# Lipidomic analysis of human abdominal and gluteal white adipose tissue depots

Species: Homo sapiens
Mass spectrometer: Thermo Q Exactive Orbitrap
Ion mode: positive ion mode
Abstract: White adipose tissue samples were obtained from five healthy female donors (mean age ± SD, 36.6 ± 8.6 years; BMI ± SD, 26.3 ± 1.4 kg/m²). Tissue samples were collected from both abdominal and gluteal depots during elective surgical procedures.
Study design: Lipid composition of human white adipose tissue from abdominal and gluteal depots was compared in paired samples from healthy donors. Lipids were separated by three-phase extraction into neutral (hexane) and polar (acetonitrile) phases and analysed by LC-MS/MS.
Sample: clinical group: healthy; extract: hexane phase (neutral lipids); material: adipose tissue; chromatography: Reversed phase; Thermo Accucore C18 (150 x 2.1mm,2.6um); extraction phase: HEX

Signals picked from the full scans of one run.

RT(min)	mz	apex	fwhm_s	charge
21.96	949.745	1.0e6	26	-
21.96	936.837	6.5e5	16	-
22.01	284.332	4.1e5	24	-
22.05	825.879	1.4e6	10	-
22.05	825.670	1.2e6	13	-
22.05	313.274	9.5e5	53	-
22.05	978.849	9.3e5	16	-
22.05	923.729	8.4e5	26	-
22.05	941.834	7.9e5	21	-
22.05	795.727	6.3e5	37	-
22.09	867.745	1.1e6	16	1
22.09	940.833	7.3e5	21	-
22.09	496.422	3.1e5	24	-
22.14	561.525	6.1e5	24	-
22.14	843.781	5.5e5	13	-
22.14	617.551	5.0e5	16	-
22.14	279.232	4.8e5	26	-
22.14	818.770	4.6e5	18	-
22.14	420.333	3.5e5	26	-
22.14	343.296	3.5e5	23	-
22.14	380.338	2.7e5	31	-
22.18	963.759	1.3e6	16	1
22.18	251.186	1.1e6	44	-
22.18	959.805	9.0e5	16	-
22.18	821.743	7.8e5	55	-
22.18	898.822	6.4e5	29	-
22.18	279.160	5.9e5	16	-
22.18	327.078	4.7e5	34	-
22.18	295.227	3.8e5	29	-
22.18	664.458	3.8e5	26	-
22.18	640.464	3.5e5	42	-
22.18	639.577	3.3e5	21	-
22.22	535.509	1.5e6	24	1
22.22	509.494	1.4e6	16	-
22.22	796.741	1.3e6	31	1
22.22	968.864	8.4e5	29	1
22.22	510.498	7.9e5	13	-
22.22	1006.881	6.8e5	21	-
22.22	934.791	6.7e5	26	-
22.22	537.490	6.0e5	10	-
22.22	392.288	6.0e5	44	-
22.22	847.761	5.6e5	37	-
22.22	840.756	5.1e5	26	-
22.22	327.009	3.8e5	24	-
22.22	368.425	3.7e5	31	-
22.22	636.556	3.3e5	26	-
22.22	837.733	3.0e5	18	-
22.22	451.231	2.2e5	18	-
22.27	872.807	1.1e6	21	1
22.27	794.762	5.8e5	13	-
22.27	267.196	3.6e5	31	-
22.27	297.243	3.6e5	13	-
22.27	329.005	3.4e5	21	-
22.27	544.459	3.1e5	26	-
22.31	563.504	1.3e6	13	1
22.31	937.743	1.1e6	18	-
22.31	874.824	8.2e5	18	1
22.31	552.412	6.1e5	123	-
22.31	311.222	2.9e5	18	-
22.31	517.430	2.9e5	21	-
22.31	269.212	2.4e5	24	-
22.35	885.729	1.4e6	16	1
22.35	371.316	4.5e5	37	-
22.35	993.766	4.2e5	10	-
22.35	584.526	3.8e5	18	-
22.35	423.200	2.8e5	18	-
22.40	820.777	1.6e6	16	1
22.40	970.883	1.2e6	18	1
22.40	684.491	4.7e5	42	-
22.40	540.449	3.0e5	21	-
22.44	787.717	1.2e6	10	-
22.44	938.853	1.0e6	16	-
22.44	613.560	4.9e5	31	-
22.44	313.144	4.8e5	24	-
22.44	447.279	3.7e5	34	-
22.44	452.396	3.5e5	34	-
22.44	680.482	3.4e5	29	-
22.44	284.295	2.6e5	31	-
22.44	369.126	2.6e5	26	-
22.49	765.734	7.6e5	10	1
22.49	396.368	2.5e5	13	-
22.62	508.385	5.2e5	113	-
22.62	605.482	5.0e5	34	-
22.66	976.885	1.2e6	18	-
22.66	861.776	4.4e5	13	-
22.79	921.857	9.1e5	11	-
22.83	878.985	1.5e6	16	-
22.83	339.290	6.6e5	600	-
22.88	950.875	5.4e5	18	-
22.97	954.849	1.2e6	11	1
22.97	840.747	5.4e5	8	-
22.97	341.305	3.1e5	592	-
23.01	589.556	1.2e6	29	1
23.01	796.776	1.2e6	13	1
23.01	575.504	6.7e5	21	-
23.01	1008.895	6.6e5	50	-
23.01	968.745	5.2e5	13	-
23.01	474.307	4.4e5	631	-
23.06	845.800	1.2e6	18	-
23.06	996.898	3.2e5	26	-
23.10	846.800	1.1e6	16	1
23.14	853.916	1.1e6	16	-
23.14	795.727	6.9e5	29	-
23.14	991.791	6.1e5	16	-
23.14	1126.995	4.9e5	34	-
23.14	993.732	4.7e5	18	-
23.14	942.848	4.6e5	21	1
23.14	355.284	3.9e5	55	-
23.19	895.773	1.1e6	16	1
23.19	918.753	9.8e5	13	-
23.19	942.736	6.3e5	21	-
23.19	826.777	5.7e5	68	-
23.19	939.774	5.3e5	21	-
23.19	915.717	5.0e5	13	-
23.19	924.855	4.9e5	13	-
23.23	874.824	1.6e6	16	1
23.23	361.222	1.5e6	243	-
23.23	591.572	1.5e6	21	1
23.23	980.863	6.9e5	13	1
23.23	1100.978	3.8e5	24	1
23.23	871.813	3.7e5	10	1
23.23	517.430	3.7e5	37	-
23.23	284.331	3.2e5	29	-
23.23	778.656	2.6e5	18	-
23.23	304.155	1.7e5	39	-
23.27	565.521	7.2e5	16	1
23.27	1031.823	6.6e5	13	-
23.27	549.488	5.9e5	47	1
23.27	949.819	5.8e5	18	1
23.27	1009.898	5.4e5	31	-
23.27	447.279	3.9e5	569	-
23.27	768.708	3.6e5	45	-
23.27	900.839	2.5e5	16	-
23.27	809.744	2.1e5	21	-
23.27	654.568	2.0e5	18	-
23.27	545.462	1.8e5	39	-
23.32	909.749	7.1e5	10	1
23.32	980.812	7.0e5	13	1
23.32	596.438	5.2e5	191	-
23.32	452.395	3.9e5	590	-
23.32	464.359	3.6e5	216	-
23.32	887.746	3.6e5	32	1
23.32	780.782	3.5e5	10	-
23.32	293.196	2.2e5	37	-
23.36	970.882	1.5e6	45	1
23.36	1010.912	1.4e6	21	1
23.36	965.776	1.3e6	13	1
23.36	591.536	1.2e6	13	1
23.36	822.792	9.4e5	16	-
23.36	593.551	9.3e5	21	1
23.36	488.396	5.9e5	576	-
23.36	619.567	5.0e5	21	1
23.36	955.748	3.2e5	13	-
23.36	618.349	3.1e5	82	-
23.36	982.767	3.0e5	11	-
23.36	758.224	2.8e5	26	-
23.36	685.203	2.7e5	18	-
23.36	399.251	2.5e5	563	-
23.36	257.190	2.1e5	563	-
23.36	344.228	1.9e5	29	-
23.36	314.147	1.9e5	34	-
23.36	277.217	1.6e5	37	-
23.36	299.258	1.5e5	39	-
23.40	565.556	1.6e6	18	1
23.40	881.758	1.1e6	34	-
23.40	796.740	1.1e6	45	-
23.40	395.364	9.9e5	650	-
23.40	847.759	6.9e5	37	-
23.40	526.432	5.4e5	571	-
23.40	903.859	2.7e5	32	-
23.40	769.714	2.1e5	24	-
23.40	586.541	1.8e5	26	-
23.40	328.082	1.8e5	26	-
23.40	352.897	1.7e5	24	-
23.45	855.777	4.8e5	24	-
23.45	856.747	3.6e5	37	-
23.45	420.886	2.2e5	24	-
23.45	798.746	2.1e5	11	-
23.45	371.163	2.0e5	24	-
23.45	357.147	1.9e5	32	-
23.45	740.676	1.8e5	18	-
23.45	313.237	1.3e5	29	-
23.49	544.458	4.5e5	579	-
23.49	684.490	3.4e5	192	-
23.49	283.263	3.1e5	47	-
23.49	577.556	2.3e5	37	-
23.54	523.473	4.2e5	50	-
23.54	889.805	3.9e5	11	-
23.54	681.486	1.6e5	18	-
23.58	932.712	1.1e6	13	1
23.58	631.567	9.9e5	16	1
23.58	1022.791	8.5e5	18	1
23.58	1102.997	7.0e5	42	1
23.58	1004.916	6.4e5	18	1
23.58	1141.790	5.6e5	18	1
23.58	646.381	4.0e5	587	-
23.58	496.422	3.6e5	563	-
23.58	309.228	2.8e5	563	-
23.58	764.641	2.2e5	37	-
23.58	754.770	2.2e5	11	-
23.58	553.415	2.1e5	45	-
23.58	600.520	1.9e5	24	-
23.58	388.255	1.3e5	29	-
23.62	915.841	1.1e6	11	-
23.62	1073.790	1.1e6	18	1
23.62	995.783	9.1e5	21	-
23.62	1181.044	4.8e5	39	-
23.62	570.458	4.2e5	579	-
23.62	766.693	3.0e5	380	-
23.62	277.129	2.1e5	21	-
23.62	740.640	1.9e5	34	-
23.62	255.232	1.8e5	32	-
23.62	754.654	1.4e5	16	-
23.67	1129.012	8.5e5	58	1
23.67	988.924	4.5e5	18	1
23.67	548.505	2.8e5	37	-
23.67	902.857	2.7e5	18	-
23.67	839.788	1.7e5	24	-
23.71	893.797	1.4e6	13	1
23.71	977.851	7.9e5	13	-
23.71	966.886	4.4e5	26	1
23.71	551.540	3.9e5	21	-
23.71	819.728	2.5e5	100	-
23.71	864.767	2.2e5	13	-
23.71	268.300	1.9e5	21	-
23.71	288.253	1.9e5	21	-
23.75	998.912	1.3e6	16	1
23.75	942.885	1.3e6	13	1
23.75	822.792	5.2e5	13	-
23.75	1182.047	4.8e5	34	1
23.75	396.368	3.1e5	579	-
23.75	919.814	2.4e5	13	-
23.75	416.355	1.5e5	18	-
23.75	509.387	1.4e5	16	-
23.75	273.262	1.1e5	16	-
23.80	996.779	8.3e5	34	1
23.80	674.412	2.2e5	532	-
23.80	585.529	1.9e5	548	-
23.84	969.764	1.1e6	24	-
23.84	978.907	1.0e6	21	1
23.84	911.858	9.4e5	18	-
23.84	1115.769	6.8e5	18	1
23.84	362.226	3.4e5	143	-
23.84	863.791	3.4e5	163	-
23.84	794.796	2.6e5	16	-
23.89	906.703	1.4e6	16	-
23.89	556.443	3.4e5	587	-
23.89	439.383	2.1e5	47	-
23.89	739.629	2.1e5	37	-
23.89	597.441	1.7e5	37	-
23.93	1047.781	1.2e6	18	1
23.93	578.523	7.9e5	24	-
23.93	420.333	3.3e5	119	-
23.93	837.774	3.3e5	264	-
23.93	489.399	2.7e5	173	-
23.93	483.409	1.8e5	553	-
23.93	342.373	1.7e5	34	-
23.93	313.097	1.5e5	26	-
23.97	867.779	1.1e6	13	1
23.97	1155.028	1.0e6	42	1
23.97	970.768	7.3e5	34	1
23.97	1037.753	3.9e5	21	-
24.02	940.870	9.7e5	13	1
24.02	438.380	5.7e5	642	-
24.02	610.542	5.3e5	598	-
24.02	1134.970	2.0e5	16	-
24.06	873.828	1.3e6	13	1
24.06	1159.983	2.7e5	11	-
24.06	647.384	1.9e5	13	-
24.11	880.950	6.6e5	18	1
24.11	924.806	4.5e5	24	-
24.11	300.290	3.8e5	587	-
24.11	1008.895	2.7e5	11	-
24.11	1143.026	2.1e5	29	-
24.15	1021.764	7.6e5	13	1
24.15	551.504	7.2e5	21	1
24.15	943.748	6.1e5	13	1
24.15	978.854	4.4e5	40	-
24.15	952.890	4.4e5	16	1
24.15	619.603	3.3e5	13	-
24.15	453.326	2.9e5	584	-
24.15	967.805	2.4e5	24	-
24.15	527.436	1.9e5	513	-
24.15	767.696	1.9e5	29	-
24.15	312.253	1.8e5	13	-
24.15	293.196	1.7e5	521	-
24.15	767.661	1.5e5	11	-
24.19	923.803	4.2e5	21	-
24.19	1089.750	4.0e5	13	1
24.19	1040.997	3.9e5	34	1
24.19	1036.926	3.1e5	16	1
24.19	1133.968	2.3e5	16	-
24.19	904.760	2.2e5	34	-
24.19	769.712	2.0e5	314	-
24.19	393.290	1.9e5	56	-
24.19	740.676	1.5e5	21	-
24.24	820.740	1.6e6	243	1
24.24	846.756	1.2e6	161	-
24.24	862.787	6.0e5	149	-
24.24	841.763	5.9e5	13	1
24.24	1017.882	3.7e5	18	1
24.24	818.724	3.5e5	148	-
24.24	844.741	2.6e5	131	-
24.24	1188.015	1.9e5	21	1
24.24	429.373	1.7e5	21	-
24.28	1010.910	1.0e6	32	-
24.28	950.899	5.5e5	34	-
24.28	937.780	4.8e5	18	-
24.28	593.551	2.7e5	11	-
24.28	954.847	1.8e5	24	-
24.28	308.280	1.6e5	511	-
24.28	252.189	1.5e5	516	-
24.33	942.886	1.3e6	24	1
24.33	1183.060	6.1e5	34	1
24.33	968.902	5.6e5	16	1
24.33	563.541	3.8e5	16	-
24.33	915.779	3.6e5	19	-
24.33	593.582	2.8e5	40	-
24.33	1117.011	2.1e5	24	-
24.33	364.342	1.3e5	29	-
24.33	255.232	1.3e5	13	-
24.37	941.795	1.2e6	13	1
24.37	993.810	3.5e5	18	-
24.37	1067.012	3.2e5	29	1
24.37	947.842	2.7e5	29	-
24.37	811.759	1.2e5	48	-
24.41	369.888	1.3e5	24	-
24.46	1157.042	1.4e6	34	1
24.46	909.788	9.8e5	45	1
24.46	794.724	9.2e5	470	-
24.46	1161.999	5.7e5	26	1
24.46	797.744	5.0e5	298	-
24.46	876.838	4.7e5	24	1
24.46	792.709	3.8e5	106	-
24.46	834.757	2.8e5	140	-
24.46	1136.990	2.4e5	35	-
24.46	862.750	2.0e5	500	-
24.46	828.714	1.8e5	13	-
24.46	253.216	1.3e5	21	-
24.50	960.978	1.3e6	13	1
24.50	960.765	5.3e5	16	-
24.50	1169.815	2.4e5	11	-
24.55	1033.839	1.3e6	16	1
24.55	904.872	8.9e5	16	1
24.55	661.613	6.8e5	24	1
24.55	1032.954	5.5e5	13	1
24.55	1023.810	4.6e5	16	-
24.55	1105.009	4.4e5	26	1
24.55	1101.829	4.4e5	16	1
24.55	962.031	3.9e5	16	-
24.55	1050.826	3.4e5	19	1
24.55	537.524	2.9e5	11	-
24.55	1109.965	1.8e5	13	-
24.55	1017.959	1.7e5	11	-
24.55	736.610	1.6e5	24	-
24.59	821.797	1.2e6	13	1
24.59	960.817	1.0e6	19	1
24.59	859.756	4.5e5	16	1
24.59	1059.855	2.8e5	13	-
24.59	439.383	1.9e5	487	-
24.59	601.520	1.9e5	43	-
24.59	867.823	1.4e5	35	-
24.59	772.274	1.2e5	21	-
24.63	970.916	1.3e6	16	1
24.63	949.856	5.5e5	19	1
24.63	1026.940	2.2e5	21	1
24.63	916.792	2.0e5	64	-
24.68	852.840	1.0e6	13	1
24.68	1131.025	9.8e5	50	1
24.68	921.827	4.4e5	16	1
24.68	1135.980	3.9e5	37	-
24.68	975.870	2.4e5	19	-
24.68	808.740	2.0e5	150	-
24.72	934.960	1.3e6	19	1
24.72	935.036	3.1e5	13	1
24.72	866.814	2.3e5	72	-
24.72	965.911	2.3e5	13	-
24.72	760.222	1.5e5	500	-
24.72	647.385	1.4e5	479	-
24.77	997.797	4.7e5	19	1
24.77	1024.817	4.0e5	32	1
24.77	1143.790	2.7e5	13	-
24.77	385.179	1.4e5	198	-
24.81	934.803	1.5e6	19	1
24.81	1007.824	1.5e6	13	-
24.81	605.551	8.0e5	16	1
24.81	934.755	6.7e5	16	-
24.81	633.582	6.5e5	16	1
24.81	635.597	5.3e5	16	1
24.81	1075.807	5.3e5	13	1
24.81	1009.836	4.1e5	27	-
24.81	1006.940	4.0e5	16	1
24.81	1145.038	1.7e5	21	-
24.81	836.734	1.4e5	19	-
24.86	291.253	2.4e5	576	-
24.86	939.935	2.2e5	13	-
24.86	850.822	2.2e5	11	-
24.86	851.828	1.9e5	11	-
24.86	268.212	1.7e5	524	-
24.86	651.336	1.6e5	13	-
